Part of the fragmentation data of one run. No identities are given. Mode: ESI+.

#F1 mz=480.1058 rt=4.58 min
Ion m/z	Intensity
110.073	47
112.029	43
120.082	46
121.082	46
135.032	56
136.042	63
136.072	46
141.060	40
146.024	319
147.027	43
148.039	43
148.119	43
151.072	40
164.035	999
164.069	55
165.040	69
166.051	107
180.103	77
187.085	58
235.064	43
244.100	45
248.074	41
281.121	44
302.100	43
308.137	42
309.089	71
335.103	76
368.142	48
374.117	61
391.213	41
444.090	69
444.115	54
446.111	43
462.135	73
463.126	56
480.103	58

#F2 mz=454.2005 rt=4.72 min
Ion m/z	Intensity
164.071	35
166.087	56
167.094	22
197.108	25
225.104	21
252.092	23
255.115	55
256.119	21
257.095	23
266.107	30
283.109	49
284.117	27
311.104	999
312.111	672
313.115	141
314.117	22
329.116	703
330.123	897
331.125	184
332.128	23
401.045	29
418.106	58
419.054	36
436.116	51
436.189	67
437.058	22
454.200	195

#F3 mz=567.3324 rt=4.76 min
Ion m/z	Intensity
110.074	287
111.047	257
120.078	291
136.078	506
156.079	321
165.087	247
166.053	353
166.089	372
180.102	991
183.150	372
201.116	332
221.144	238
230.083	255
232.067	283
243.127	272
253.098	272
262.082	463
262.134	336
264.106	244
269.125	266
275.100	247
291.089	276
361.142	259
365.116	319
368.057	357
387.193	242
404.222	999
405.219	332
407.198	242
424.167	253
441.237	234
515.161	234
531.239	236
532.129	300
548.168	308
551.185	293

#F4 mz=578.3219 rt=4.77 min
Ion m/z	Intensity
114.064	229
120.081	815
129.104	282
130.085	468
142.062	253
164.030	227
166.087	415
180.102	999
228.177	247
229.156	594
232.067	253
234.129	249
245.128	223
261.131	596
284.130	243
296.065	347
304.159	231
305.186	290
332.175	231
335.160	231
383.168	221
388.082	225
520.105	296
524.108	263
526.093	225
542.122	391
543.133	251
544.092	296
544.126	233
560.136	634
561.135	243
562.124	249
562.176	312
563.153	270
564.171	253
571.246	227

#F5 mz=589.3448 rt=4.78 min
Ion m/z	Intensity
111.044	333
120.081	504
132.078	304
132.102	283
133.089	490
138.091	350
148.075	297
155.070	490
166.089	373
177.114	628
180.103	999
187.088	423
199.095	297
202.136	285
223.120	295
238.117	323
245.098	290
261.144	285
263.142	307
283.164	283
303.176	304
305.184	440
312.115	281
327.133	333
402.130	400
436.151	278
444.206	438
464.204	304
481.255	328
484.269	278
555.111	359
556.243	288
572.143	293
572.201	335
586.790	297
586.819	457

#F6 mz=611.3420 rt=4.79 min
Ion m/z	Intensity
120.086	232
126.092	199
136.078	205
156.080	180
166.091	192
180.104	434
210.114	370
215.140	237
218.081	224
245.079	227
261.137	318
301.117	289
301.152	187
305.184	230
319.129	461
343.172	378
344.177	365
345.177	367
352.128	189
353.106	181
393.105	189
426.207	651
434.125	195
437.234	253
444.217	999
445.224	408
470.274	397
484.188	184
486.263	369
591.303	199
592.171	256
595.130	187
608.323	663
608.830	847
609.251	194
609.331	713

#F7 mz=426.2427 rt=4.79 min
Ion m/z	Intensity
110.072	92
120.081	999
121.085	105
129.103	99
136.077	87
158.060	88
166.086	212
173.129	98
180.102	109
191.077	114
204.104	93
229.093	92
232.064	94
233.166	310
246.123	94
255.115	170
263.104	87
273.125	165
274.122	85
303.136	99
304.017	118
304.092	98
313.155	109
343.210	106
353.139	94
362.233	130
364.148	91
388.121	108
389.088	92
406.140	423
407.152	200
408.117	98
409.072	97
424.151	97
424.215	89
424.278	98

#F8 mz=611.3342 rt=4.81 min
Ion m/z	Intensity
116.073	168
120.085	120
129.104	105
133.088	177
153.047	106
155.070	125
159.090	105
164.073	119
180.103	290
184.075	135
185.126	115
210.112	105
231.096	177
271.111	113
301.120	152
305.123	106
306.126	117
319.127	217
343.166	244
344.177	134
345.182	298
393.212	121
426.205	119
444.218	366
445.218	151
453.186	106
469.247	129
470.270	287
481.270	132
486.264	169
591.150	108
608.317	299
608.825	434
609.274	145
609.325	161
611.331	999

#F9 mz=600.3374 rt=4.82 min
Ion m/z	Intensity
126.093	155
133.087	152
136.076	141
148.075	114
157.134	179
165.056	120
173.129	149
177.108	155
180.103	999
181.105	207
185.129	140
185.166	149
197.134	144
199.100	128
211.142	122
213.161	140
215.140	124
261.129	149
275.106	114
275.141	284
276.139	215
284.110	113
285.155	113
293.154	160
294.158	134
300.132	130
301.150	179
305.187	207
318.119	145
327.091	122
437.236	127
481.274	129
525.286	123
563.116	124
583.122	145
598.344	174

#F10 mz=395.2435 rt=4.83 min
Ion m/z	Intensity
117.069	119
118.064	215
132.082	84
137.058	107
138.095	81
139.039	98
147.046	94
148.111	138
159.087	93
164.076	121
180.103	320
181.102	134
187.108	149
190.086	460
191.087	124
197.109	94
204.048	97
210.097	97
241.101	88
259.115	90
269.137	86
272.134	93
279.196	359
280.132	88
284.094	97
286.030	118
287.029	88
307.132	127
351.174	578
352.173	198
357.130	88
361.118	108
377.235	154
379.162	126
392.246	137
395.243	999

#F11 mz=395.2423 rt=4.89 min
Ion m/z	Intensity
116.073	179
117.074	157
119.084	158
120.082	188
122.057	177
130.066	196
131.076	188
133.067	173
139.033	157
140.144	173
154.052	163
164.074	230
166.055	372
180.066	195
180.103	682
188.076	155
190.087	602
200.077	173
203.117	157
206.112	190
213.102	161
230.083	163
241.097	176
249.078	188
252.108	220
258.040	196
279.195	343
286.026	221
289.124	160
295.155	154
317.152	168
351.174	873
352.178	220
361.117	261
393.250	218
395.243	999

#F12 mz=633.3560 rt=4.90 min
Ion m/z	Intensity
111.045	189
112.078	155
120.079	325
121.086	155
129.104	194
133.087	469
137.059	194
155.073	404
166.090	206
177.111	232
180.104	201
185.162	172
195.122	202
199.099	288
213.161	353
240.128	154
243.123	180
261.126	178
287.142	181
289.128	208
300.150	175
305.186	158
310.057	155
315.064	181
317.116	184
318.183	152
329.111	169
330.080	180
343.166	999
344.176	773
345.180	227
471.239	152
507.165	165
512.240	165
631.319	152
631.366	159

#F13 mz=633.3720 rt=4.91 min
Ion m/z	Intensity
109.030	90
120.081	142
133.087	415
137.061	111
155.071	176
166.087	99
169.096	97
176.102	87
177.111	215
180.102	103
185.167	233
191.121	125
195.120	111
199.098	118
199.179	91
205.094	113
213.158	449
219.114	164
237.124	101
243.124	92
298.214	108
308.161	92
326.249	180
327.135	92
330.129	122
343.167	887
344.174	999
350.179	95
397.283	88
437.232	88
469.258	211
494.196	106
506.148	94
512.242	183
630.336	107
631.314	129

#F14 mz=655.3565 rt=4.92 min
Ion m/z	Intensity
120.080	119
133.087	112
140.070	90
168.101	83
177.114	76
180.104	160
201.118	71
210.113	80
211.144	67
261.128	116
287.146	86
303.171	64
305.190	67
327.137	87
328.138	86
329.121	112
341.151	140
342.158	117
343.166	68
349.185	75
367.124	80
393.213	64
444.214	77
454.197	89
455.201	65
456.217	163
481.261	65
482.231	91
483.234	332
484.234	114
525.290	76
652.346	160
652.849	145
653.290	69
653.343	153
655.357	999

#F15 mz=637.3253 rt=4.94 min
Ion m/z	Intensity
180.102	54
271.143	21
343.166	352
344.175	999
345.177	201
346.178	40
468.253	32
469.259	137
470.259	62
512.241	124
513.243	27
637.325	307

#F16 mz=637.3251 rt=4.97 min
Ion m/z	Intensity
126.093	23
136.076	22
138.090	24
180.102	153
271.143	31
305.181	26
319.132	32
329.113	22
329.150	24
343.166	403
344.174	999
345.064	23
345.178	270
346.178	41
396.224	32
444.207	34
445.221	30
456.210	26
468.252	45
469.260	193
470.264	54
471.266	28
512.243	145
513.241	57
514.246	20
635.282	21
635.318	22
637.325	310

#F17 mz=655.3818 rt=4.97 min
Ion m/z	Intensity
133.086	44
168.102	25
180.103	23
313.119	62
331.130	110
438.202	101
454.201	30
456.214	999
457.220	151
483.230	20

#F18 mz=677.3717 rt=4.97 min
Ion m/z	Intensity
110.071	84
120.082	105
129.104	123
133.086	182
136.078	75
141.056	76
155.073	138
156.078	77
166.092	74
177.111	105
180.100	98
181.047	102
187.150	65
195.125	91
199.095	76
233.079	67
243.127	76
261.137	94
321.125	103
331.132	65
350.134	74
367.152	66
393.214	83
419.237	71
437.243	115
456.214	315
457.220	99
478.195	112
481.259	111
658.196	82
674.361	218
674.863	158
675.282	72
675.363	231
675.860	97
677.369	999

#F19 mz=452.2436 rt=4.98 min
Ion m/z	Intensity
108.081	93
126.092	44
146.024	22
150.092	100
164.035	33
166.088	27
168.103	385
228.138	38
233.167	22
253.098	52
254.117	22
271.107	21
275.176	63
285.125	346
293.185	28
295.109	102
300.111	32
311.104	49
312.111	52
313.120	999
329.114	44
330.122	66
331.130	558
436.188	30
438.204	403

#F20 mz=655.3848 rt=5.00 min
Ion m/z	Intensity
168.103	32
313.121	85
331.130	113
438.205	115
456.215	999
457.217	161

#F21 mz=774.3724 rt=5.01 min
Ion m/z	Intensity
168.103	27
180.104	28
313.120	35
331.128	101
438.204	94
439.204	28
454.197	26
456.215	999
457.217	268
458.218	42

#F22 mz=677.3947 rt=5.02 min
Ion m/z	Intensity
108.081	187
109.031	233
111.044	204
133.085	938
137.065	242
155.071	315
166.051	201
177.111	597
179.122	199
180.100	293
195.121	186
203.068	189
207.114	216
243.127	226
287.147	281
299.139	214
301.121	221
303.134	186
316.103	189
317.137	197
331.134	344
342.171	187
355.120	204
363.165	238
366.150	194
413.171	201
415.162	189
425.127	196
437.248	184
439.215	240
456.215	999
457.214	300
493.170	243
662.228	191
674.863	230
675.297	187

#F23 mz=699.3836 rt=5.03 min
Ion m/z	Intensity
120.078	76
127.082	59
133.085	184
137.061	62
155.068	100
168.101	89
175.099	61
177.112	95
180.104	121
199.096	69
220.072	56
221.137	67
227.175	61
243.123	54
245.124	52
251.079	51
287.143	71
294.136	50
304.179	53
305.158	58
327.198	71
331.181	62
349.188	57
375.192	66
393.210	118
434.174	58
438.197	52
456.211	254
457.223	139
482.259	68
569.317	50
682.245	52
696.367	195
696.879	198
697.372	111
699.379	999

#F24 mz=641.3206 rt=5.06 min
Ion m/z	Intensity
108.081	60
126.091	68
136.076	37
150.091	206
151.094	30
166.086	31
168.102	577
169.105	55
178.086	265
179.088	34
180.102	260
181.107	25
196.097	275
197.099	28
233.167	37
261.161	41
275.175	324
276.179	62
293.187	194
294.189	58
301.157	26
303.171	580
304.174	135
305.183	44
319.129	58
319.167	26
321.182	999
322.185	193
323.185	33
337.141	28

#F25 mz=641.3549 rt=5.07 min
Ion m/z	Intensity
108.081	69
126.091	84
136.075	41
150.091	211
151.094	28
168.102	595
169.104	64
178.086	304
179.089	34
180.102	121
196.097	327
197.101	43
233.165	30
261.160	37
275.176	330
276.179	59
293.186	206
294.189	43
301.155	20
303.171	676
304.174	142
305.179	23
319.128	33
319.162	21
321.182	999
322.185	245
323.187	35

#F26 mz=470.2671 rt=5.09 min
Ion m/z	Intensity
126.091	40
166.086	103
178.086	23
180.102	47
194.082	22
272.152	32
285.160	47
303.170	28
344.173	67
345.182	999
346.185	236
347.187	26
470.267	529

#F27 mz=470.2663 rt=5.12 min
Ion m/z	Intensity
126.091	50
166.086	104
180.102	50
194.081	24
271.144	21
272.151	37
285.159	46
303.171	25
344.173	55
345.182	999
346.184	189
347.187	33
470.266	426

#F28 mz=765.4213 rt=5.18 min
Ion m/z	Intensity
113.060	81
133.087	215
136.079	73
139.074	75
151.038	76
155.070	138
168.099	107
177.107	103
180.101	183
200.102	81
201.120	106
207.109	114
244.114	75
263.135	75
277.120	74
287.140	103
303.167	137
305.176	96
317.112	80
331.172	98
349.181	75
393.114	88
393.197	105
423.143	77
424.155	79
437.242	158
445.206	90
446.189	73
455.283	76
481.263	96
482.253	89
520.201	80
613.335	110
762.405	121
763.411	110
765.415	999

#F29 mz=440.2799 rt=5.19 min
Ion m/z	Intensity
126.093	78
137.054	54
154.054	54
174.058	60
180.102	129
212.122	62
226.118	64
226.125	79
227.131	157
228.138	608
229.141	88
241.143	83
253.141	158
254.117	999
255.119	336
268.168	101
269.093	64
272.128	357
273.128	84
281.180	82
283.049	61
297.124	152
304.115	68
315.140	112
316.131	68
349.199	60
380.255	68
393.112	54
396.288	246
397.296	132
402.079	80
404.117	73
405.108	74
406.173	63
421.084	66
440.281	168

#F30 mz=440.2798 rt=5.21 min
Ion m/z	Intensity
133.065	67
138.093	138
166.089	77
180.101	146
186.099	64
212.105	73
226.118	74
227.133	71
228.138	625
229.144	112
240.067	66
240.144	72
245.165	100
252.142	61
253.107	62
254.118	999
255.120	239
268.169	138
272.126	318
273.129	62
277.195	61
297.123	99
297.192	61
315.132	104
360.111	67
376.256	94
396.290	181
397.293	73
401.190	67
403.059	62
404.119	64
405.103	73
406.200	67
422.140	74
423.162	70
440.283	117

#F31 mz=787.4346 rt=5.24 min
Ion m/z	Intensity
120.079	118
127.036	104
129.049	97
129.067	106
131.068	110
133.084	269
134.092	90
155.069	153
157.089	110
166.088	122
175.093	129
177.112	92
180.101	308
181.105	100
199.095	156
239.146	99
243.124	118
266.088	91
286.113	92
343.137	98
349.177	136
373.150	95
420.229	108
462.127	275
463.129	96
468.255	104
470.261	124
480.142	188
480.194	98
481.263	92
636.303	97
661.225	112
784.420	110
784.472	119
784.923	104
787.430	999

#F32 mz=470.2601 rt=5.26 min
Ion m/z	Intensity
120.079	40
124.075	69
166.086	73
168.066	71
175.066	48
180.102	999
181.106	93
203.085	41
242.110	89
243.114	47
244.124	116
245.127	48
252.103	38
256.124	102
257.131	37
258.139	119
259.144	51
268.123	38
286.134	221
303.170	185
304.171	81
343.167	52
345.181	284
346.182	72
347.160	163
362.131	55
364.112	54
365.118	39
390.181	66
408.139	118
409.141	41
432.134	65
435.156	52
468.160	693
468.251	43
470.263	163

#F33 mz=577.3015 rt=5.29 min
Ion m/z	Intensity
122.060	59
124.078	59
140.070	392
148.075	248
149.080	68
164.071	391
166.085	62
180.102	105
181.108	69
287.139	417
288.141	119
289.156	68
299.152	59
311.138	999
312.144	407
312.188	76
313.155	464
314.157	71
332.130	76
364.180	79
366.077	65
406.159	74
436.223	127
452.219	985
453.221	347
454.230	122
520.079	92
538.084	209
539.087	73
556.109	135
557.109	75
557.223	63
574.110	91
575.283	64
575.311	66
577.304	157

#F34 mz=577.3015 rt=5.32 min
Ion m/z	Intensity
120.080	112
133.089	100
135.029	91
136.040	99
140.070	243
148.077	304
149.093	107
164.069	221
180.101	376
234.074	94
287.139	420
288.142	98
301.099	118
311.137	999
312.143	334
313.154	407
351.128	91
437.237	90
452.217	753
453.223	185
454.227	136
496.116	91
498.119	113
520.081	152
521.091	161
524.113	190
538.092	231
539.088	292
540.095	100
542.117	185
556.102	236
557.096	102
558.114	124
560.129	324
562.147	150
574.117	172

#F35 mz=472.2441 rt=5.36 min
Ion m/z	Intensity
124.075	59
166.085	34
168.066	70
180.102	999
181.105	132
303.169	149
304.172	25
345.181	62
347.159	182
348.161	78
349.167	26
435.155	22
470.157	22
470.262	35
472.242	22

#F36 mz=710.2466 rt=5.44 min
Ion m/z	Intensity
127.038	102
175.082	101
180.102	265
244.133	94
351.162	97
423.089	126
437.164	108
494.134	125
505.145	141
521.145	144
522.149	143
523.177	108
531.130	216
538.122	208
539.130	162
549.139	657
550.145	138
556.133	290
557.136	111
560.176	120
567.151	999
568.155	473
569.159	94
570.151	92
612.220	362
613.242	98
614.243	97
630.235	134
631.239	105
674.232	146
675.233	116
690.218	93
692.235	817
693.244	241
694.246	135
710.245	249

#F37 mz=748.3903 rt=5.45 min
Ion m/z	Intensity
120.080	36
121.086	25
126.093	28
143.120	23
155.068	44
159.091	28
173.080	29
173.129	21
180.102	999
181.104	155
227.124	24
283.098	25
295.134	22
303.169	44
305.185	151
306.186	39
311.048	22
312.122	20
335.146	21
391.141	25
430.327	38
444.215	77
445.217	39
718.172	24
729.303	22

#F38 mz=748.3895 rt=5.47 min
Ion m/z	Intensity
110.070	31
120.082	31
126.092	46
152.076	31
153.068	36
155.069	98
168.100	29
180.102	999
181.104	100
182.077	28
251.095	34
257.080	27
276.183	30
295.144	29
303.169	107
304.169	35
305.186	179
306.192	34
317.119	52
329.110	27
330.111	29
335.165	26
398.094	34
430.334	79
431.331	26
440.150	33
442.222	25
444.212	138
445.213	47
498.116	29
528.297	25
538.229	25
690.208	28
715.215	25
732.238	29
732.831	26

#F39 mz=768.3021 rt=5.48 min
Ion m/z	Intensity
120.078	168
129.099	127
132.880	124
155.073	277
164.071	130
164.102	139
180.102	341
181.100	123
189.089	133
196.097	128
275.179	124
283.109	244
290.113	125
297.128	153
301.118	999
302.119	247
311.141	344
317.206	124
356.128	139
420.231	132
430.328	163
434.173	464
435.171	229
436.217	151
594.200	145
597.185	130
599.249	136
607.189	175
625.193	515
626.196	219
670.257	188
723.215	127
724.335	356
725.335	255
750.275	575
751.280	286

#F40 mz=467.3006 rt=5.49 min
Ion m/z	Intensity
113.095	378
119.083	357
121.103	638
131.084	482
133.097	387
145.101	378
147.115	626
159.114	420
161.133	763
166.089	354
171.116	579
173.130	361
180.100	732
185.132	354
187.147	545
197.131	567
201.161	376
213.125	456
215.139	392
215.182	359
239.140	361
253.192	354
274.229	354
285.187	361
301.251	558
303.162	498
313.215	541
317.110	397
345.182	999
361.276	720
371.265	409
404.113	406
430.328	935
431.335	413
432.118	600
450.133	678

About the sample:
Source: Homo sapiens
MS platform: maXis
Study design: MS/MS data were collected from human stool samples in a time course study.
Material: stool
Method: maXis instrument, MS/MS
Study: Human Stool Study from Human Stool
